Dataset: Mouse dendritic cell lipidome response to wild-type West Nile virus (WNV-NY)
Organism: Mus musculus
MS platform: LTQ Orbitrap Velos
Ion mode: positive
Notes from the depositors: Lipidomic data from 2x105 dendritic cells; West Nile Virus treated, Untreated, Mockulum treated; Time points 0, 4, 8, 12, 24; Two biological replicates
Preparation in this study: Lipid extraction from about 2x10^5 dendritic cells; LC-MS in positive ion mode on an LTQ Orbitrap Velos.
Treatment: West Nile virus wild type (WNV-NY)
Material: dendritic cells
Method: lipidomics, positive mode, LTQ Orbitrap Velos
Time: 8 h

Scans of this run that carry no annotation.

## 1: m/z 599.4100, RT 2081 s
219.118 (0.81) 220.097 (1.00) 221.118 (0.42) 525.348 (0.03) 526.287 (0.08) 581.726 (0.17)
582.424 (0.30)

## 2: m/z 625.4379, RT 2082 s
117.011 (0.31) 150.154 (0.12) 166.906 (0.12) 219.176 (1.00) 233.920 (0.12) 356.748 (0.12)
366.748 (0.13) 435.166 (0.29) 436.164 (0.17) 532.384 (0.12)

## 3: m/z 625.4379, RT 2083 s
219.114 (1.00) 311.347 (0.24) 339.326 (0.21) 406.237 (0.21) 417.474 (0.27) 418.222 (0.48)
419.295 (0.22) 511.029 (0.17) 512.252 (0.29) 513.229 (0.29) 568.126 (0.41) 569.398 (0.74)
607.432 (0.21) 616.215 (0.19)

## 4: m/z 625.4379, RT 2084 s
219.150 (1.00) 311.267 (0.15) 339.360 (0.30) 344.164 (0.16) 406.431 (0.17) 407.169 (0.29)
418.199 (0.49) 419.152 (0.82) 437.456 (0.17) 568.207 (0.37) 569.316 (0.88) 606.485 (0.15)
607.682 (0.38) 608.508 (0.15)

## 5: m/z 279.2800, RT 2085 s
123.139 (0.04) 137.118 (0.06) 149.049 (0.19) 153.012 (0.06) 163.104 (0.06) 167.082 (0.12)
177.094 (0.05) 205.018 (0.28) 215.264 (0.05) 223.091 (0.38) 251.115 (0.06) 261.194 (1.00)
262.247 (0.18) 263.213 (0.09)

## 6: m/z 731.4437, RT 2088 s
184.038 (0.07) 584.023 (0.03) 590.636 (0.04) 601.261 (0.04) 602.344 (0.05) 619.325 (0.14)
658.252 (0.17) 671.323 (0.04) 675.289 (0.32) 676.642 (0.03) 699.530 (0.05) 713.870 (0.13)
714.555 (1.00) 719.983 (0.05)

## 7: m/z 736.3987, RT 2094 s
546.270 (1.00) 547.273 (0.11)

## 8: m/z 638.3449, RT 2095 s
337.027 (0.04) 393.089 (0.08) 394.094 (0.08) 525.184 (0.09) 526.187 (0.28) 581.245 (0.13)
582.250 (1.00)

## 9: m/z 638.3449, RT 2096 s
526.301 (0.04) 581.392 (0.18) 582.306 (1.00) 583.330 (0.04) 621.368 (0.15)

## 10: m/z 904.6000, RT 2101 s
341.360 (0.19) 383.277 (0.18) 667.491 (0.17) 685.352 (0.37) 710.731 (0.19) 717.505 (0.17)
774.523 (0.24) 819.032 (0.27) 823.770 (0.32) 846.258 (0.21) 862.611 (0.23) 869.767 (0.40)
872.488 (0.18) 887.777 (1.00)

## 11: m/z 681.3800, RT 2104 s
195.024 (0.11) 221.202 (0.08) 311.277 (0.27) 312.314 (0.14) 339.774 (0.09) 359.186 (0.07)
461.264 (0.09) 475.096 (0.07) 524.800 (0.07) 547.469 (0.11) 622.361 (0.45) 636.356 (1.00)
664.584 (0.09) 673.045 (0.23)

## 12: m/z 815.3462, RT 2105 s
116.969 (0.31) 184.075 (0.27) 195.038 (1.00)

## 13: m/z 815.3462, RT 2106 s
184.169 (0.03) 195.041 (1.00) 309.372 (0.03) 605.355 (0.03) 649.311 (0.04) 673.927 (0.04)
771.613 (0.04) 779.563 (0.05) 785.540 (0.03) 796.955 (0.04) 797.572 (0.12)

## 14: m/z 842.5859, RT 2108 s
467.273 (0.25) 585.240 (0.21) 613.619 (0.19) 624.461 (0.22) 625.282 (0.19) 656.705 (0.29)
743.181 (0.25) 770.364 (0.25) 784.558 (0.31) 787.333 (0.38) 807.069 (0.31) 824.434 (1.00)
826.429 (0.19) 827.510 (0.22)

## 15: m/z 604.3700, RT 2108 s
166.024 (0.25) 167.028 (0.05) 168.028 (0.02) 219.176 (0.11) 220.179 (0.10) 221.182 (0.04)
241.158 (0.01) 242.162 (0.02) 384.192 (0.06) 385.195 (0.12) 386.198 (0.09) 604.367 (1.00)

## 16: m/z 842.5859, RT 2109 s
349.220 (0.30) 409.703 (0.47) 505.241 (0.35) 539.472 (0.35) 587.469 (0.55) 591.718 (0.29)
625.329 (0.27) 688.271 (0.38) 757.707 (0.50) 782.603 (0.36) 786.402 (0.43) 804.984 (0.33)
824.652 (1.00) 825.531 (0.63)

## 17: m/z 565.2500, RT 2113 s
241.179 (0.04) 271.155 (0.11) 279.133 (0.05) 335.074 (0.16) 453.071 (0.08) 509.158 (1.00)

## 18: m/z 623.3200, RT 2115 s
271.206 (0.06) 272.207 (0.09) 335.176 (0.06) 336.199 (0.10) 337.179 (0.09) 361.090 (0.06)
417.159 (0.32) 433.161 (0.14) 434.173 (0.27) 435.227 (0.13) 510.234 (0.21) 511.229 (0.35)
566.272 (0.33) 567.287 (1.00)

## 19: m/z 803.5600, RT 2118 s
203.169 (0.11) 204.236 (0.06) 219.120 (1.00) 220.172 (0.86) 455.418 (0.07) 562.164 (0.09)
674.321 (0.06) 718.451 (0.10) 730.011 (0.12) 745.530 (0.10) 768.761 (0.10) 783.274 (0.06)
785.653 (0.21) 786.512 (0.38)

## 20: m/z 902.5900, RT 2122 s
550.486 (0.13) 554.097 (0.28) 603.720 (0.21) 621.484 (0.14) 633.600 (0.15) 726.811 (0.11)
770.790 (0.12) 814.452 (0.12) 817.756 (0.12) 822.104 (0.15) 847.073 (0.11) 880.551 (0.13)
884.809 (0.28) 885.721 (1.00)

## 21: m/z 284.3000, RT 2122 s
200.255 (0.03) 247.278 (0.05) 248.270 (0.30) 249.275 (0.53) 266.283 (0.58) 267.272 (1.00)

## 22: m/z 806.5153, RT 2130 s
152.008 (0.05) 184.075 (0.08) 219.176 (0.04) 241.159 (0.03) 370.176 (0.17) 588.345 (0.14)
806.513 (1.00)

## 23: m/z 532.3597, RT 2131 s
319.112 (0.04) 375.174 (1.00) 431.237 (0.84) 487.300 (0.27) 532.359 (0.04)

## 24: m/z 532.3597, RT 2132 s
431.252 (0.22) 469.411 (0.11) 487.326 (1.00)

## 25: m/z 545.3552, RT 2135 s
389.227 (0.16) 433.287 (0.15) 447.130 (0.12) 466.459 (0.13) 473.417 (0.17) 474.283 (0.17)
485.328 (0.14) 487.297 (0.13) 500.455 (0.30) 501.371 (0.31) 513.455 (0.13) 523.693 (0.14)
527.495 (1.00) 528.557 (0.31)

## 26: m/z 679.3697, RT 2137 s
184.062 (0.48) 185.077 (0.48) 367.360 (0.32) 423.761 (1.00) 427.229 (0.47) 443.315 (0.76)
506.533 (0.36) 549.552 (0.82) 579.315 (0.52) 585.697 (0.43) 605.233 (0.41) 619.559 (0.75)
661.294 (0.40) 662.552 (0.87)

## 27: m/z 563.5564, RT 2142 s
247.203 (0.03) 282.234 (1.00) 283.156 (0.04) 545.647 (0.11) 546.481 (0.08)

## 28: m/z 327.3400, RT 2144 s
95.086 (0.05) 98.985 (1.00) 109.102 (0.05) 174.993 (0.41) 215.071 (0.07) 251.001 (0.06)
310.312 (0.04)

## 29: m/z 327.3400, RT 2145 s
123.108 (0.03) 175.029 (0.11) 177.132 (0.03) 250.926 (1.00) 271.184 (0.05) 291.177 (0.04)
295.206 (0.04) 309.353 (0.41) 310.294 (0.09)

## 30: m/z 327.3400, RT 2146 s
133.129 (0.05) 137.177 (0.04) 175.026 (0.12) 250.987 (1.00) 252.052 (0.06) 271.200 (0.12)
309.365 (0.58) 310.326 (0.06)

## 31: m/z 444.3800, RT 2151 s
304.301 (0.05) 325.393 (0.05) 341.226 (0.07) 381.440 (0.22) 384.266 (0.11) 386.261 (0.06)
388.131 (0.05) 389.276 (0.09) 399.373 (0.57) 408.419 (0.11) 413.427 (0.08) 426.254 (0.27)
427.328 (0.42) 429.172 (1.00)

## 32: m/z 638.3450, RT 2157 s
337.026 (0.04) 393.090 (0.09) 394.093 (0.07) 525.184 (0.08) 526.187 (0.28) 581.244 (0.12)
582.250 (1.00)

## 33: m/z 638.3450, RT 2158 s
526.174 (0.03) 581.335 (0.18) 582.273 (1.00) 621.350 (0.15)

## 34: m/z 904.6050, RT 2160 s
286.936 (0.10) 516.476 (0.14) 529.499 (0.12) 589.473 (0.13) 621.895 (0.53) 692.543 (0.11)
723.550 (0.11) 742.135 (0.14) 817.567 (0.18) 835.556 (0.10) 847.520 (0.10) 851.566 (0.12)
886.635 (0.12) 887.714 (1.00)

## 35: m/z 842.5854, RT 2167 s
304.363 (0.50) 330.408 (0.40) 331.290 (0.53) 495.996 (0.43) 707.762 (0.39) 738.453 (0.68)
743.755 (0.34) 770.918 (0.36) 772.762 (0.35) 783.599 (0.68) 807.434 (0.84) 811.785 (0.63)
824.416 (1.00) 825.396 (0.95)

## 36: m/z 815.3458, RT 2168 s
116.969 (0.29) 184.074 (0.25) 195.037 (1.00)

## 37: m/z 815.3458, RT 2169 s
194.956 (1.00) 219.099 (0.08) 311.263 (0.03) 630.710 (0.07) 755.456 (0.04) 797.834 (0.10)

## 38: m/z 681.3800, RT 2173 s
195.062 (0.27) 395.944 (0.11) 411.358 (0.08) 475.085 (0.11) 609.695 (0.10) 622.483 (1.00)
624.844 (0.09) 626.939 (0.18) 636.412 (0.15) 637.622 (0.08) 646.407 (0.08) 649.389 (0.19)
663.498 (0.27) 672.977 (0.16)

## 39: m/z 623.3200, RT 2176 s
147.118 (0.03) 148.121 (0.02) 189.165 (0.01) 190.169 (0.01) 244.999 (0.03) 295.110 (0.01)
296.115 (0.02) 377.094 (0.02) 378.098 (0.03) 379.098 (0.01) 433.158 (0.12) 434.161 (0.22)
435.163 (0.12) 623.322 (1.00)

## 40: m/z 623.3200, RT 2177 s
272.256 (0.07) 273.201 (0.07) 335.251 (0.07) 336.169 (0.11) 337.237 (0.08) 361.108 (0.06)
417.173 (0.39) 433.178 (0.16) 434.153 (0.28) 435.177 (0.09) 510.267 (0.20) 511.241 (0.32)
566.303 (0.33) 567.277 (1.00)

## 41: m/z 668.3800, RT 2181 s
336.183 (0.05) 510.193 (0.09) 511.195 (0.14) 566.256 (0.06) 567.259 (0.15) 622.317 (0.12)
623.321 (1.00)

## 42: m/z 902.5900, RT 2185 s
441.165 (0.13) 577.653 (0.14) 603.545 (0.62) 604.819 (0.30) 609.430 (0.23) 645.114 (0.17)
725.965 (0.19) 780.620 (0.19) 817.547 (0.21) 831.343 (0.13) 839.512 (0.18) 842.527 (0.17)
867.804 (0.32) 885.796 (1.00)

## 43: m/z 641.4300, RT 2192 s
95.119 (0.04) 175.828 (0.04) 191.226 (0.04) 219.176 (1.00) 307.705 (0.04) 396.153 (0.04)
423.329 (0.11) 467.836 (0.05) 585.259 (0.11)

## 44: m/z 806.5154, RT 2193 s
152.008 (0.05) 184.075 (0.08) 219.176 (0.03) 241.158 (0.04) 370.177 (0.18) 588.346 (0.13)
806.514 (1.00)

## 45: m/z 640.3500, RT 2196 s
120.895 (0.06) 297.281 (0.26) 331.135 (0.09) 332.136 (0.12) 339.034 (0.07) 394.092 (0.13)
395.095 (0.17) 433.163 (0.10) 434.162 (0.11) 527.186 (0.22) 528.193 (0.31) 583.253 (0.30)
584.254 (1.00) 625.554 (0.06)

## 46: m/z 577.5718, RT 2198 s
265.182 (0.06) 279.266 (0.06) 282.315 (0.72) 296.366 (1.00) 311.301 (0.10) 362.712 (0.09)
379.393 (0.07) 448.517 (0.08) 488.069 (0.12) 519.546 (0.06) 559.680 (0.24) 560.569 (0.10)
568.938 (0.36) 569.539 (0.08)

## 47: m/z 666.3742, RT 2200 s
223.054 (0.03) 271.208 (0.07) 279.117 (0.09) 335.180 (0.11) 433.158 (0.04) 453.126 (0.06)
509.189 (0.38) 565.253 (0.16) 621.315 (1.00)

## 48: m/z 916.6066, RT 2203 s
312.267 (0.09) 509.139 (0.33) 548.473 (0.09) 565.210 (0.22) 621.337 (1.00) 621.969 (0.08)
632.396 (0.09) 637.361 (0.13) 765.386 (0.08) 831.474 (0.11) 852.576 (0.08) 880.530 (0.09)
899.598 (0.34) 908.106 (0.11)

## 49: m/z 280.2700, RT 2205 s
184.198 (0.05) 224.250 (0.03) 245.241 (0.50) 262.328 (0.05) 263.237 (1.00) 264.071 (0.03)

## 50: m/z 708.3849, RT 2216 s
184.074 (0.40) 185.077 (0.10) 223.054 (0.15) 279.117 (0.27) 291.244 (0.13) 292.247 (0.16)
433.158 (0.23) 453.119 (0.14) 488.215 (0.17) 495.267 (0.21) 509.188 (0.41) 621.314 (1.00)
626.326 (0.07) 678.360 (0.19)

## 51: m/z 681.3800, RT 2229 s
195.044 (0.06) 197.251 (0.03) 352.342 (0.04) 534.335 (0.04) 549.484 (0.05) 596.242 (0.06)
621.470 (0.17) 622.312 (1.00) 625.367 (0.08) 637.469 (0.03) 646.539 (0.03) 662.803 (0.04)
663.788 (0.10) 664.475 (0.05)

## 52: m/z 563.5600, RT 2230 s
265.312 (0.04) 282.237 (1.00) 434.386 (0.05) 475.071 (0.03) 485.000 (0.04) 507.293 (0.04)
508.383 (0.03) 527.986 (0.05) 533.183 (0.07) 545.452 (0.12) 546.823 (0.06)

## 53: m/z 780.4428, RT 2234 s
184.090 (0.17) 469.224 (0.08) 473.659 (0.07) 478.782 (0.08) 485.339 (0.18) 510.956 (0.08)
544.194 (0.08) 639.716 (0.08) 720.346 (0.09) 721.627 (0.18) 724.407 (0.17) 748.660 (0.07)
762.515 (1.00) 763.530 (0.16)

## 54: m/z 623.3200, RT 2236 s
147.118 (0.03) 148.121 (0.02) 244.999 (0.03) 246.003 (0.01) 295.112 (0.01) 296.115 (0.02)
321.032 (0.01) 377.095 (0.02) 378.099 (0.02) 379.099 (0.01) 433.158 (0.12) 434.161 (0.24)
435.163 (0.13) 623.322 (1.00)

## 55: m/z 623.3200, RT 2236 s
336.179 (0.10) 352.193 (0.08) 377.057 (0.12) 378.076 (0.11) 417.173 (0.25) 433.164 (0.69)
434.172 (1.00) 435.175 (0.28) 454.154 (0.11) 509.211 (0.08) 510.215 (0.34) 511.206 (0.32)
566.295 (0.38) 567.269 (0.87)

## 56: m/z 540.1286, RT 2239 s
201.140 (0.11) 219.929 (0.06) 283.201 (0.08) 284.227 (0.05) 302.120 (0.06) 311.352 (0.06)
331.267 (0.06) 480.394 (0.07) 482.424 (0.06) 495.532 (0.13) 507.242 (0.11) 521.411 (0.24)
522.638 (0.42) 523.372 (1.00)

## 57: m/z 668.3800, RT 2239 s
223.053 (0.09) 224.057 (0.07) 279.117 (0.08) 280.120 (0.10) 433.156 (0.06) 434.160 (0.12)
435.162 (0.12) 454.129 (0.08) 455.132 (0.10) 510.192 (0.23) 511.195 (0.36) 567.256 (0.05)
622.318 (0.12) 623.322 (1.00)

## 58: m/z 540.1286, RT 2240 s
276.186 (0.06) 281.153 (0.06) 284.259 (0.07) 285.215 (0.18) 311.295 (0.08) 346.033 (0.06)
467.212 (0.06) 468.501 (0.09) 495.393 (0.24) 506.978 (0.12) 521.903 (0.18) 522.764 (0.55)
523.387 (1.00) 531.398 (0.10)

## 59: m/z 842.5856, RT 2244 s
272.139 (0.49) 311.327 (1.00) 328.377 (0.44) 331.273 (0.36) 414.871 (0.53) 505.339 (0.53)
559.384 (0.78) 571.630 (0.49) 624.747 (0.35) 774.513 (0.43) 784.460 (0.39) 807.078 (0.43)
824.396 (0.89) 825.426 (0.44)

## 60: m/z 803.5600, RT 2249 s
203.227 (0.14) 219.223 (0.88) 220.215 (1.00) 221.175 (0.31) 620.400 (0.07) 712.483 (0.10)
729.540 (0.09) 730.597 (0.22) 744.601 (0.08) 745.515 (0.09) 768.129 (0.08) 785.230 (0.19)
786.059 (0.18) 786.696 (0.35)

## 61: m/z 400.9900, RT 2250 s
197.203 (0.08) 293.334 (0.11) 300.235 (0.07) 311.241 (0.40) 312.311 (0.15) 317.392 (0.08)
327.146 (0.23) 345.229 (0.22) 359.247 (0.08) 365.434 (0.31) 371.345 (0.08) 382.210 (0.22)
383.324 (1.00) 386.004 (0.75)

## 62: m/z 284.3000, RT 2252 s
102.140 (0.23) 121.121 (0.05) 143.135 (0.05) 144.015 (0.05) 158.132 (0.11) 165.160 (0.04)
171.026 (0.05) 186.240 (0.05) 247.289 (0.10) 249.266 (0.56) 250.152 (0.05) 266.231 (0.33)
267.322 (1.00) 268.798 (0.04)

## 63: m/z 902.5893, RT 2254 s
199.161 (0.14) 265.252 (0.12) 451.553 (0.14) 519.282 (0.11) 577.629 (0.11) 582.379 (0.17)
603.638 (0.34) 621.250 (0.11) 635.472 (0.13) 685.228 (0.12) 690.685 (0.14) 719.782 (0.10)
884.355 (0.17) 885.616 (1.00)

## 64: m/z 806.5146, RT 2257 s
152.008 (0.05) 184.075 (0.07) 219.176 (0.04) 241.158 (0.03) 370.176 (0.21) 588.345 (0.15)
806.513 (1.00)

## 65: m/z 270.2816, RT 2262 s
158.155 (0.18) 270.281 (1.00)

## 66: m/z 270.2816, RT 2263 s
84.921 (0.11) 147.155 (0.05) 149.170 (0.06) 158.144 (1.00) 158.986 (0.08) 192.156 (0.08)
198.189 (0.07) 210.238 (0.10) 213.172 (0.05) 234.214 (0.08) 235.261 (0.10) 237.083 (0.10)
252.225 (0.60) 267.144 (0.09)

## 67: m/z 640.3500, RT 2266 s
154.911 (0.07) 353.191 (0.17) 354.194 (0.35) 355.194 (0.39) 356.199 (0.22) 388.203 (0.12)
427.353 (0.08) 528.181 (0.13) 546.661 (0.07) 583.225 (0.19) 583.303 (0.45) 584.235 (0.81)
584.310 (1.00) 608.222 (0.07)

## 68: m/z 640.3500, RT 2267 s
354.165 (0.05) 355.216 (0.07) 359.269 (0.03) 528.396 (0.04) 582.285 (0.08) 583.253 (0.60)
584.272 (1.00) 585.391 (0.05) 622.758 (0.08) 623.434 (0.30)

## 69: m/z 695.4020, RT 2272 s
353.190 (0.15) 506.356 (0.03) 581.283 (0.33) 637.346 (1.00) 695.395 (0.16)

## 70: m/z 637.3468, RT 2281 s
165.032 (0.10) 241.064 (0.07) 297.127 (0.09) 353.190 (0.82) 393.090 (0.03) 525.162 (0.04)
525.227 (0.16) 581.211 (0.09) 581.290 (0.78) 637.348 (1.00)

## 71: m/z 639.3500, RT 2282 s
165.032 (0.09) 166.036 (0.02) 241.064 (0.04) 297.127 (0.05) 298.131 (0.04) 353.190 (0.30)
354.194 (0.49) 355.196 (0.28) 526.225 (0.10) 527.227 (0.12) 581.282 (0.04) 582.288 (0.40)
583.291 (0.69) 639.354 (1.00)

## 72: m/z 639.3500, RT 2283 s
353.232 (0.07) 354.228 (0.09) 355.228 (0.03) 526.302 (0.05) 527.290 (0.03) 581.437 (0.14)
582.387 (1.00) 583.306 (0.69)

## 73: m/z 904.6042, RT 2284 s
480.978 (0.56) 539.034 (0.78) 605.694 (0.44) 621.458 (0.50) 623.349 (0.77) 692.538 (0.73)
769.672 (0.93) 848.491 (0.69) 850.950 (0.56) 876.586 (0.57) 884.692 (0.45) 886.427 (1.00)
887.753 (0.93) 895.561 (0.57)

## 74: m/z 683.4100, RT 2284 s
165.032 (0.37) 166.036 (0.06) 241.064 (0.11) 297.127 (0.16) 298.131 (0.12) 353.190 (0.78)
354.194 (0.87) 525.221 (0.11) 526.225 (0.27) 581.284 (0.18) 582.288 (1.00) 637.346 (0.06)
638.350 (0.89) 667.207 (0.07)

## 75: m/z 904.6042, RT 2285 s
384.905 (0.25) 443.259 (0.32) 603.741 (0.38) 605.725 (0.27) 633.274 (0.28) 681.624 (0.28)
769.564 (0.43) 813.695 (0.25) 819.351 (0.43) 820.337 (0.40) 846.786 (0.29) 869.470 (0.49)
886.712 (0.44) 887.733 (1.00)

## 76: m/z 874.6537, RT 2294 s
311.266 (0.77) 355.290 (0.03) 443.299 (0.07) 813.672 (0.03) 857.041 (0.14) 857.672 (1.00)

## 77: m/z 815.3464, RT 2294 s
116.969 (0.31) 184.075 (0.19) 195.038 (1.00) 525.180 (0.03)

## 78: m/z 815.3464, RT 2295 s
194.969 (1.00) 311.372 (0.06) 524.279 (0.03) 630.708 (0.03) 686.580 (0.03) 755.541 (0.05)
757.572 (0.03) 771.347 (0.05) 780.578 (0.03) 797.528 (0.11) 798.669 (0.12)

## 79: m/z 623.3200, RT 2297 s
147.118 (0.03) 148.121 (0.02) 189.165 (0.01) 244.999 (0.03) 295.112 (0.01) 296.115 (0.01)
321.031 (0.01) 377.094 (0.02) 378.098 (0.03) 379.099 (0.01) 433.157 (0.13) 434.160 (0.24)
435.163 (0.12) 623.322 (1.00)

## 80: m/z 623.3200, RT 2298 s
271.228 (0.07) 272.209 (0.10) 273.295 (0.07) 336.210 (0.10) 337.182 (0.08) 417.189 (0.35)
433.218 (0.30) 434.199 (0.41) 435.204 (0.14) 454.124 (0.06) 510.273 (0.25) 511.248 (0.41)
566.391 (0.36) 567.342 (1.00)

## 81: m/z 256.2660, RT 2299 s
102.074 (0.12) 140.180 (0.14) 163.143 (0.25) 171.150 (0.16) 180.111 (0.13) 186.194 (0.18)
196.147 (0.30) 199.212 (0.16) 210.137 (0.24) 221.275 (0.18) 224.174 (0.31) 228.204 (0.18)
238.189 (1.00) 239.147 (0.22)

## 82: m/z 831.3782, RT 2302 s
116.969 (0.29) 195.038 (1.00) 311.297 (0.20) 312.301 (0.05) 353.190 (0.03) 581.284 (0.05)
637.347 (0.10)

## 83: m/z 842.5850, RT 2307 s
331.186 (0.64) 533.450 (0.46) 622.612 (0.45) 656.295 (0.47) 715.578 (0.53) 731.724 (0.37)
758.200 (0.39) 761.483 (0.44) 782.381 (0.59) 806.052 (0.39) 807.562 (0.44) 822.456 (0.36)
824.585 (1.00) 825.448 (0.60)

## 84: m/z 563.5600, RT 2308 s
225.103 (0.05) 243.284 (0.06) 247.249 (0.07) 281.031 (0.05) 282.257 (1.00) 307.327 (0.04)
310.367 (0.05) 311.357 (0.06) 378.092 (0.05) 434.236 (0.05) 491.477 (0.12) 528.158 (0.07)
545.428 (0.31) 547.233 (0.07)

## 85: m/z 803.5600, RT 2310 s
203.156 (0.10) 219.139 (1.00) 220.139 (0.79) 221.156 (0.28) 504.190 (0.04) 674.414 (0.04)
719.459 (0.07) 722.611 (0.04) 732.771 (0.07) 745.614 (0.13) 747.412 (0.04) 772.971 (0.04)
785.576 (0.22) 786.613 (0.47)

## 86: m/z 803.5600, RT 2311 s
204.169 (0.07) 219.127 (0.86) 220.098 (1.00) 221.199 (0.30) 519.689 (0.06) 674.555 (0.08)
730.597 (0.10) 744.050 (0.07) 745.531 (0.13) 747.309 (0.10) 780.712 (0.06) 785.493 (0.12)
786.531 (0.49) 791.737 (0.07)

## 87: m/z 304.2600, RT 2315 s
137.182 (0.29) 144.908 (0.14) 152.187 (0.16) 170.164 (0.21) 178.034 (0.23) 180.113 (0.18)
211.021 (0.14) 243.139 (0.17) 257.194 (0.16) 271.986 (0.32) 277.254 (0.19) 286.102 (1.00)
287.175 (0.53) 295.199 (0.15)

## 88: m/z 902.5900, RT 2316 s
311.342 (0.30) 415.171 (0.24) 591.718 (0.18) 603.627 (0.27) 619.554 (0.31) 621.059 (0.21)
690.407 (0.23) 750.614 (0.26) 770.432 (0.19) 808.128 (0.16) 817.463 (0.13) 857.664 (0.25)
885.596 (1.00) 902.601 (0.47)

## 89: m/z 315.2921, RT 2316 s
109.102 (0.82) 111.046 (0.65) 115.955 (0.59) 126.055 (0.60) 127.852 (0.64) 132.031 (0.54)
175.148 (0.86) 185.133 (0.68) 187.114 (1.00) 247.786 (0.72) 255.153 (0.65) 273.302 (0.76)
277.239 (0.57) 299.916 (0.66)

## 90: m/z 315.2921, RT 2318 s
135.026 (0.06) 175.201 (0.07) 201.086 (0.08) 229.247 (0.11) 233.160 (0.06) 241.177 (0.13)
259.132 (0.22) 268.225 (0.10) 269.117 (0.07) 283.091 (0.11) 288.305 (0.06) 297.298 (1.00)
298.070 (0.14) 306.703 (0.06)

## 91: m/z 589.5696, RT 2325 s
291.261 (0.14) 306.337 (1.00) 385.350 (0.13) 395.253 (0.08) 414.986 (0.08) 431.270 (0.09)
526.599 (0.32) 534.526 (0.10) 545.537 (0.09) 550.436 (0.15) 557.400 (0.11) 571.381 (0.42)
572.385 (0.19) 573.706 (0.13)
